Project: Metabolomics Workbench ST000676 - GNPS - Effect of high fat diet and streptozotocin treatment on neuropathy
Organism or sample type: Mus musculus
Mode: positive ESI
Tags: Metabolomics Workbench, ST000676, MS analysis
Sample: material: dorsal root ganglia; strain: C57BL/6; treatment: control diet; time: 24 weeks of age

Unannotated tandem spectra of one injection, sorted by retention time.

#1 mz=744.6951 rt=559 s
354.409[301]
466.533[999]
603.534[141]
629.545[54]

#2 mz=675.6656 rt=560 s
360.352[169]
640.627[999]
675.665[113]

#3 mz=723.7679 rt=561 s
337.271[95]
338.276[81]
339.288[69]
340.292[71]
423.381[83]
424.386[68]
425.398[98]
426.404[142]
495.263[127]
551.325[190]
607.390[266]
625.509[46]
663.452[999]
688.630[801]
705.706[42]
706.489[67]
706.644[83]

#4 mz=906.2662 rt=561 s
221.085[31]
267.008[9]
281.051[36]
295.099[13]
341.019[47]
355.073[103]
429.089[171]
503.098[21]
562.546[10]
580.581[11]
603.528[13]
651.158[11]
717.654[7]
717.675[10]
804.746[8]
818.794[25]
819.510[10]
846.509[21]
846.585[9]
847.663[20]
889.236[19]
906.260[999]

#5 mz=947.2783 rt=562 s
59.063[49]
763.651[12]
835.635[13]
862.601[9]
887.598[17]
887.644[9]
888.721[39]
894.669[9]
894.690[30]
929.474[18]
947.292[999]

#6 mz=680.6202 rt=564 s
439.202[15]
495.265[68]
551.327[73]
607.391[109]
663.453[337]
680.621[999]

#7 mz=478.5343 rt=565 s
88.113[999]
478.534[800]

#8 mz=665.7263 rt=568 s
88.115[44]
480.561[48]
496.268[77]
497.270[101]
552.343[76]
553.341[82]
578.621[999]
609.392[140]
630.535[55]
648.546[41]
648.672[60]
665.722[454]

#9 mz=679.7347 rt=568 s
88.115[95]
102.129[122]
133.086[67]
284.290[86]
340.348[100]
340.365[67]
341.351[47]
426.463[45]
455.191[78]
480.535[103]
480.570[48]
481.533[64]
481.559[135]
511.248[232]
567.306[78]
578.598[52]
578.623[190]
578.642[248]
581.546[70]
591.621[53]
591.642[133]
592.636[999]
607.382[72]
619.671[54]
621.634[109]
621.673[118]
621.699[72]
623.378[109]
661.671[184]
661.702[418]
662.449[56]
662.715[168]
663.452[178]
663.486[131]

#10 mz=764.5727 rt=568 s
102.128[101]
184.071[32]
465.393[96]
493.427[765]
519.440[290]
521.458[287]
547.473[273]
575.501[147]
579.537[86]
764.569[999]

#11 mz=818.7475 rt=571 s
184.073[31]
480.551[17]
481.556[11]
633.581[123]
703.663[8]
760.581[33]
818.747[999]

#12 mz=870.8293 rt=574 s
480.551[999]
592.637[128]
870.822[76]

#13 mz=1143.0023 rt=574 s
480.550[999]
1142.997[649]

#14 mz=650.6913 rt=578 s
59.063[101]
592.638[737]
650.691[999]

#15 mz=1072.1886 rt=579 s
480.551[999]
494.565[63]
1072.187[391]

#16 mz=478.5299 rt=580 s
88.113[999]
478.534[462]

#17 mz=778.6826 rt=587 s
221.047[172]
461.296[63]
473.329[255]
507.440[70]
577.521[41]
725.611[67]
743.621[999]
761.634[123]

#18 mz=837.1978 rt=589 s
59.062[16]
531.760[21]
532.743[334]
533.748[353]
611.877[22]
612.863[84]
612.886[132]
612.914[67]
613.881[45]
613.913[79]
652.514[46]
652.559[147]
653.595[116]
654.598[70]
654.628[70]
777.620[25]
778.542[38]
778.602[224]
778.648[120]
837.206[999]

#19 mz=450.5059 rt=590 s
59.063[152]
60.064[14]
60.084[27]
88.115[15]
149.022[21]
279.160[15]
309.163[8]
340.376[9]
340.396[43]
433.226[9]
433.331[14]
450.502[999]

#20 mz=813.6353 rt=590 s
184.072[999]
207.993[62]
264.261[54]
628.524[60]
628.545[73]
633.649[101]
651.676[54]
795.675[358]

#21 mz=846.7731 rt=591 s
184.073[20]
574.489[34]
575.492[45]
661.612[441]
846.769[999]

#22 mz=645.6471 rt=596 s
137.135[46]
169.085[46]
189.162[48]
197.079[264]
508.583[999]
509.581[60]
613.452[65]
627.413[66]
627.616[99]
627.640[548]
628.479[66]

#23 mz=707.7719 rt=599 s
88.114[60]
508.588[108]
509.588[194]
606.650[62]
620.671[999]
707.767[877]

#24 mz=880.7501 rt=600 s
121.102[47]
123.118[45]
135.114[40]
149.134[64]
189.165[46]
197.080[999]
231.106[42]
237.114[100]
263.131[66]
441.297[44]
508.581[116]
509.590[51]
613.577[50]
671.505[53]
799.658[46]
845.678[85]
863.692[937]

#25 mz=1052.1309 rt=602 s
264.269[56]
508.581[489]
632.634[50]
633.637[89]
1033.921[999]
1052.132[468]

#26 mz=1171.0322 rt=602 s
508.581[999]
1171.030[662]

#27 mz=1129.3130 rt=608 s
221.087[18]
281.046[24]
282.051[9]
295.107[9]
342.023[8]
355.071[56]
356.074[33]
400.972[6]
429.089[64]
430.087[16]
430.102[10]
503.111[17]
504.096[7]
508.574[22]
509.572[6]
851.711[145]
1110.974[7]
1112.275[24]
1129.316[999]

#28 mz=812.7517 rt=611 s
534.596[999]
632.630[51]
794.690[41]

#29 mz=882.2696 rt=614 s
173.128[7]
207.997[28]
534.591[33]
534.617[7]
576.802[14]
577.809[151]
578.771[11]
578.816[144]
579.801[10]
579.819[35]
579.841[54]
580.831[41]
580.862[14]
581.842[11]
581.877[7]
599.489[7]
599.513[46]
600.505[17]
603.545[14]
609.865[102]
610.867[55]
611.877[42]
611.901[11]
612.858[12]
612.886[27]
613.891[13]
625.532[7]
627.549[7]
822.479[16]
882.272[999]

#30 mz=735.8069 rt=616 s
88.112[70]
184.073[48]
648.700[999]
735.808[519]
